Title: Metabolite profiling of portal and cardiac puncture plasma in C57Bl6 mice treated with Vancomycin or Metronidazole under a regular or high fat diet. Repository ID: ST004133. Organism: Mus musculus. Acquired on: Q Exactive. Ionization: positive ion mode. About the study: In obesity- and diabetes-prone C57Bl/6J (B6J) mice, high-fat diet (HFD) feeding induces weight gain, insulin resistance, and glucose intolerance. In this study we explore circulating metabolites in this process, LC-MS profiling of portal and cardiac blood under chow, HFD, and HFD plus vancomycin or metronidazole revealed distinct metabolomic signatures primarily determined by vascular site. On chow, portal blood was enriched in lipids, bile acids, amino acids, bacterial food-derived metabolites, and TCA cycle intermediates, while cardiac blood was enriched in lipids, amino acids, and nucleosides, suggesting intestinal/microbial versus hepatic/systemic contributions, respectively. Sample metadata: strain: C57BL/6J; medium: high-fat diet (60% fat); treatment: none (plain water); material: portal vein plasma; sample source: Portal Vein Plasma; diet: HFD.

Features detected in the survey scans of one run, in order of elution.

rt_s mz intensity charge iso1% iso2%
98 690.436 2.7e6 1 39 10
98 182.080 1.4e6 1 10 -
98 404.298 1.1e6 1 25 -
98 704.452 1.1e6 1 44 -
98 150.054 6.2e5 - - -
98 668.250 3.4e5 1 43 -
98 790.524 3.3e5 1 42 -
98 695.391 3.3e5 1 38 -
98 618.416 2.9e5 1 40 -
98 385.329 2.1e5 - - -
98 461.361 2.1e5 - - -
98 490.371 2.0e5 - - -
98 467.225 1.9e5 - - -
98 294.204 1.9e5 - - -
98 353.136 1.8e5 - - -
98 172.169 1.8e5 - - -
98 776.508 1.1e6 1 44 14
98 343.151 6.7e5 1 25 -
98 227.199 6.4e5 - - -
98 321.164 6.1e5 1 15 -
98 418.314 5.1e5 - - -
98 387.271 4.5e5 1 20 -
98 414.225 3.8e5 1 24 -
98 402.281 3.7e5 - - -
98 401.287 3.6e5 - - -
98 205.085 3.1e5 - - -
98 360.178 3.0e5 - - -
98 431.317 2.4e5 - - -
98 519.369 2.3e5 - - -
98 459.380 2.0e5 - - -
98 313.141 2.0e5 - - -
98 716.452 1.9e5 1 46 -
98 325.235 1.7e5 - - -
99 163.074 1.7e6 1 9 -
99 116.052 3.8e5 - - -
99 416.297 2.7e5 1 38 -
99 504.278 2.5e5 - - -
99 531.405 2.4e6 1 32 5
99 676.420 1.5e6 1 41 12
99 445.365 7.9e5 1 34 -
99 390.282 6.7e5 - - -
99 199.168 6.2e5 1 17 -
99 164.033 5.6e5 - - -
99 443.309 5.3e5 1 26 -
99 442.168 4.5e5 - - -
99 590.386 4.1e5 1 35 -
99 281.245 4.1e5 - - -
99 330.261 3.2e5 - - -
99 762.492 3.2e5 1 42 -
99 269.098 3.0e5 - - -
99 171.137 2.7e5 - - -
99 269.246 2.6e5 - - -
99 562.356 2.3e5 - - -
99 501.339 1.9e5 - - -
99 446.236 1.8e5 - - -
99 149.059 1.7e5 - - -
99 446.308 1.4e6 1 26 -
99 299.256 6.4e5 1 25 -
99 373.256 5.7e5 1 18 -
99 376.266 4.9e5 1 32 -
99 279.230 4.1e5 - - -
99 264.052 4.0e5 - - -
99 604.402 3.9e5 1 34 -
99 297.240 3.3e5 - - -
99 429.282 2.6e5 - - -
99 225.183 2.5e5 - - -
99 688.421 2.0e5 - - -
99 419.240 1.9e5 - - -
99 137.059 1.9e5 - - -
99 662.406 1.6e6 1 39 10
99 223.168 6.1e5 1 17 -
99 359.240 5.1e5 - - -
99 184.096 3.6e5 - - -
100 504.350 8.4e5 1 32 -
100 487.324 4.5e5 - - -
100 578.255 3.7e5 1 30 -
100 516.350 3.5e5 - - -
100 251.199 1.9e5 - - -
100 503.337 1.7e5 - - -
100 681.376 1.7e5 - - -
100 473.308 2.4e6 1 28 -
100 648.390 9.1e5 1 42 12
100 455.297 5.7e5 1 27 -
100 559.380 4.8e5 1 30 -
100 385.292 4.7e5 1 26 -
100 495.290 3.3e5 - - -
100 748.477 3.3e5 - - -
100 463.375 3.0e5 - - -
100 667.361 2.2e5 1 43 -
100 250.036 2.1e5 - - -
100 460.323 2.1e5 - - -
100 604.437 2.0e5 - - -
100 541.370 2.0e5 - - -
100 442.285 1.7e5 - - -
100 385.344 4.9e5 1 30 -
100 303.229 4.1e5 1 21 -
100 590.422 3.1e5 1 34 -
100 474.339 2.7e5 - - -
100 165.090 3.8e5 - - -
100 481.274 3.0e5 - - -
100 285.092 2.7e5 - - -
100 460.266 1.8e5 - - -
101 459.292 2.7e6 1 17 -
101 666.613 8.7e5 1 47 10
101 634.375 7.5e5 1 41 -
101 161.132 5.7e5 1 14 -
101 692.619 5.5e5 - - -
101 121.100 2.9e5 - - -
101 149.132 2.5e5 - - -
101 92.335 1.8e5 - - -
101 576.406 2.8e6 1 36 8
101 562.391 1.8e6 1 32 -
101 223.987 8.2e5 - - -
101 502.241 7.7e5 1 30 -
101 135.116 3.7e5 - - -
101 175.147 3.6e5 - - -
101 243.209 3.3e5 - - -
101 147.116 2.8e5 - - -
101 383.364 2.6e5 - - -
101 527.355 2.4e5 - - -
101 257.225 2.1e5 - - -
101 567.346 1.9e5 - - -
101 263.126 1.9e5 - - -
101 467.259 2.5e6 1 29 5
101 441.281 6.6e5 - - -
101 545.366 5.2e5 - - -
102 119.085 1.7e6 - - -
102 502.334 6.1e5 - - -
102 418.277 5.6e5 - - -
102 432.292 2.8e5 - - -
102 614.239 2.5e5 - - -
102 355.261 2.5e5 - - -
102 219.209 2.4e5 - - -
102 391.282 1.6e6 1 27 -
102 373.271 7.9e5 1 36 -
102 274.199 6.6e5 - - -
102 606.344 4.4e5 1 31 -
102 634.447 4.0e5 1 35 -
102 404.224 4.0e5 - - -
102 546.361 3.6e5 1 38 -
102 396.238 3.5e5 - - -
102 592.328 2.4e5 - - -
102 301.152 1.9e5 - - -
102 472.288 1.7e5 - - -
102 413.250 1.8e6 1 27 -
102 620.359 5.3e5 1 30 -
102 453.243 4.8e5 1 22 -
102 479.258 1.9e5 - - -
102 334.220 1.8e6 1 19 -
102 539.316 6.5e5 1 30 -
102 500.327 4.2e5 - - -
102 569.305 1.9e5 - - -
102 283.261 1.9e5 - - -
103 517.334 1.7e6 1 36 12
103 320.204 5.5e5 - - -
103 678.400 3.1e5 - - -
103 325.250 2.4e5 - - -
103 522.235 1.8e5 - - -
103 488.319 2.8e6 1 25 -
103 317.193 1.8e6 1 20 -
103 353.245 1.7e6 1 28 -
103 439.227 1.1e6 1 26 -
103 277.126 9.6e5 1 15 -
103 362.251 7.0e5 - - -
103 646.536 5.4e5 1 56 -
103 203.090 2.9e5 - - -
103 510.220 2.0e5 - - -
103 502.261 1.8e5 - - -
103 474.303 2.3e6 1 27 -
103 458.271 1.7e6 1 31 -
103 465.243 1.4e6 1 29 -
103 431.297 1.4e6 1 17 -
103 499.323 1.2e6 - - -
103 448.323 1.1e6 1 26 -
103 345.224 7.4e5 - - -
103 606.417 5.0e5 - - -
103 348.235 4.9e5 - - -
103 413.287 4.1e5 - - -
103 413.214 4.1e5 - - -
103 404.260 3.8e5 - - -
103 345.261 3.3e5 - - -
103 219.194 3.1e5 - - -
103 327.250 2.6e5 - - -
103 405.236 2.3e5 - - -
103 449.146 2.2e5 - - -
103 409.328 2.1e5 - - -
103 331.245 6.5e5 - - -
103 313.235 6.0e5 - - -
103 86.096 4.5e5 - - -
103 399.271 4.3e5 - - -
103 386.223 3.7e5 - - -
103 303.178 3.5e5 - - -
103 491.309 2.7e5 - - -
103 541.275 2.4e5 - - -
103 294.152 2.2e5 - - -
104 180.101 2.8e5 - - -
104 101.059 2.4e5 - - -
104 560.229 2.0e5 - - -
104 130.084 1.9e5 - - -
104 388.266 4.1e5 - - -
104 390.245 3.5e5 - - -
104 157.049 2.3e5 - - -
104 497.269 2.4e6 1 27 -
104 385.219 1.7e6 - - -
104 511.285 1.7e6 1 25 -
104 306.189 1.0e6 - - -
104 430.240 7.6e5 - - -
104 361.239 6.6e5 - - -
104 451.227 6.0e5 1 31 -
104 425.212 5.2e5 - - -
104 411.234 4.8e5 - - -
104 630.613 4.1e5 1 47 -
104 289.162 3.4e5 - - -
104 435.311 3.3e5 - - -
104 270.204 1.9e5 - - -
104 438.215 1.9e5 - - -
104 214.121 1.9e5 - - -
104 98.984 1.7e5 - - -
104 267.170 2.0e6 - - -
104 256.189 2.0e6 - - -
104 317.230 1.8e6 1 21 -
104 299.219 1.3e6 1 21 -
104 648.624 1.2e6 1 43 24
104 371.204 1.0e6 1 23 -
104 411.196 4.3e5 - - -
104 238.179 4.1e5 - - -
104 372.152 3.3e5 - - -
104 621.596 2.3e5 - - -
104 634.608 2.0e5 - - -
104 415.266 1.9e5 - - -
104 455.261 1.7e5 - - -
104 120.044 1.7e5 - - -
105 397.219 4.3e5 - - -
105 273.215 2.5e5 - - -
105 646.607 2.1e5 - - -
105 487.287 1.8e5 - - -
105 236.220 1.8e5 - - -
105 325.235 1.7e5 - - -
105 157.121 3.3e5 - - -
105 211.108 3.0e5 - - -
105 269.209 2.7e5 - - -
105 287.219 2.7e5 - - -
105 357.188 2.4e5 - - -
105 334.256 1.9e5 - - -
105 431.247 1.9e5 - - -
105 360.235 3.0e6 - - -
105 392.225 2.8e6 1 24 -
105 375.199 1.5e6 1 22 -
105 346.220 1.5e6 1 21 -
105 420.293 1.3e6 1 21 -
105 458.280 9.6e5 - - -
105 385.256 9.5e5 1 19 -
105 622.608 9.0e5 1 45 -
105 437.212 7.9e5 - - -
105 423.196 5.1e5 - - -
105 388.157 4.6e5 - - -
105 620.592 4.2e5 - - -
105 397.180 3.0e5 - - -
105 268.173 3.0e5 - - -
105 604.598 2.8e5 - - -
105 578.386 2.6e5 - - -
105 419.177 2.5e5 - - -
105 302.230 2.5e5 - - -
105 383.203 2.3e5 - - -
105 401.338 2.2e5 - - -
106 461.271 2.6e6 1 24 -
106 406.277 1.6e6 1 24 -
106 389.250 1.1e6 - - -
106 389.286 9.7e5 - - -
106 129.090 6.2e5 - - -
106 217.142 5.1e5 - - -
106 425.249 5.0e5 - - -
106 139.111 4.3e5 - - -
106 374.251 4.2e5 - - -
106 255.194 3.1e5 - - -
106 344.213 3.1e5 - - -
106 594.578 3.1e5 - - -
106 441.245 3.0e5 - - -
106 124.111 3.0e5 - - -
106 343.126 2.7e5 - - -
106 102.091 2.1e5 - - -
106 277.178 2.1e5 - - -
106 235.168 2.1e5 - - -
106 348.162 1.8e5 - - -
106 373.219 1.7e5 - - -
106 447.256 2.5e6 1 26 -
106 432.189 1.7e6 1 32 -
106 483.253 1.7e6 - - -
106 378.209 1.6e6 1 23 -
106 332.204 1.6e6 1 22 -
106 371.240 1.4e6 1 21 -
106 361.183 1.2e6 - - -
106 364.230 1.1e6 - - -
106 371.276 1.0e6 1 21 -
106 237.147 9.4e5 - - -
106 246.168 9.1e5 - - -
106 156.137 6.7e5 - - -
106 207.137 6.3e5 - - -
106 251.163 4.2e5 - - -
106 279.111 4.1e5 - - -
106 253.178 4.0e5 - - -
106 195.137 3.6e5 - - -
106 416.224 3.6e5 - - -
106 267.193 3.0e5 - - -
106 311.219 2.9e5 - - -
106 174.148 2.8e5 - - -
106 210.111 2.7e5 - - -
106 265.102 2.5e5 - - -
106 339.214 2.1e5 - - -
106 401.251 1.9e5 - - -
106 226.150 1.8e5 - - -
106 215.163 1.7e5 - - -
106 357.224 9.5e5 - - -
106 178.085 7.8e5 - - -
106 325.198 5.5e5 - - -
106 306.225 4.2e5 - - -
106 242.173 3.7e5 - - -
106 309.204 3.4e5 - - -
106 123.116 2.2e5 - - -
106 230.174 2.1e5 - - -
106 159.939 1.7e5 - - -
106 417.282 1.8e6 - - -
106 469.238 1.5e6 - - -
106 273.204 1.2e6 - - -
106 350.214 1.2e6 1 19 -
106 392.261 1.1e6 1 18 -
106 375.271 9.9e5 1 23 -
106 329.147 9.3e5 1 22 -
106 375.235 8.9e5 - - -
106 358.219 7.6e5 - - -
106 364.194 6.0e5 - - -
106 347.204 4.8e5 - - -
106 272.184 4.6e5 - - -
106 265.178 2.8e5 - - -
106 288.215 2.4e5 - - -
106 423.211 2.2e5 - - -
106 510.220 1.9e5 - - -
106 131.072 1.7e5 - - -
107 241.178 2.7e6 1 23 -
107 218.137 1.7e6 1 15 -
107 390.209 1.7e6 1 23 -
107 315.178 1.2e6 - - -
107 357.261 1.1e6 1 20 -
107 228.158 8.9e5 - - -
107 378.246 7.7e5 - - -
107 295.188 5.2e5 - - -
107 203.127 5.2e5 - - -
107 210.148 4.9e5 - - -
107 409.180 4.9e5 - - -
107 268.153 4.4e5 - - -
107 341.229 4.1e5 - - -
107 333.188 4.0e5 - - -
107 284.183 3.5e5 - - -
107 152.106 3.4e5 - - -
107 631.234 2.9e5 - - -
107 307.188 2.7e5 - - -
107 387.235 2.6e5 - - -
107 300.178 2.0e5 - - -
107 223.095 1.8e5 - - -
107 276.215 1.5e6 1 18 -
107 318.189 1.1e6 - - -
107 304.173 1.0e6 - - -
107 279.157 5.5e5 - - -
107 249.147 4.8e5 - - -
107 216.158 2.7e5 - - -
107 298.199 2.4e5 - - -
107 327.214 8.6e5 - - -
107 97.101 7.7e5 - - -
107 508.309 6.5e5 - - -
107 347.167 4.1e5 - - -
107 185.127 4.0e5 - - -
107 359.240 3.9e5 - - -
107 336.199 3.4e5 - - -
107 219.100 3.2e5 - - -
107 239.162 3.0e6 1 15 -
107 313.198 1.6e6 - - -
107 320.240 1.2e6 1 19 -
107 455.222 1.1e6 1 37 -
107 376.193 9.8e5 - - -
107 221.116 8.1e5 - - -
107 109.101 7.9e5 - - -
107 311.181 7.1e5 - - -
107 344.204 4.3e5 - - -
107 473.271 3.6e5 - - -
107 395.165 2.7e5 - - -
107 508.205 2.7e5 - - -
107 263.162 2.6e5 - - -
107 365.191 2.5e5 - - -
107 350.178 2.3e5 - - -
107 296.184 2.2e5 - - -
107 316.209 1.6e5 - - -
108 399.247 2.4e6 1 26 -
108 155.106 1.4e6 - - -
108 281.172 1.0e6 - - -
108 221.152 8.6e5 - - -
108 419.225 8.6e5 1 18 -
108 538.516 8.5e5 1 42 -
108 301.162 7.6e5 - - -
108 83.085 4.9e5 - - -
108 470.241 4.5e5 - - -
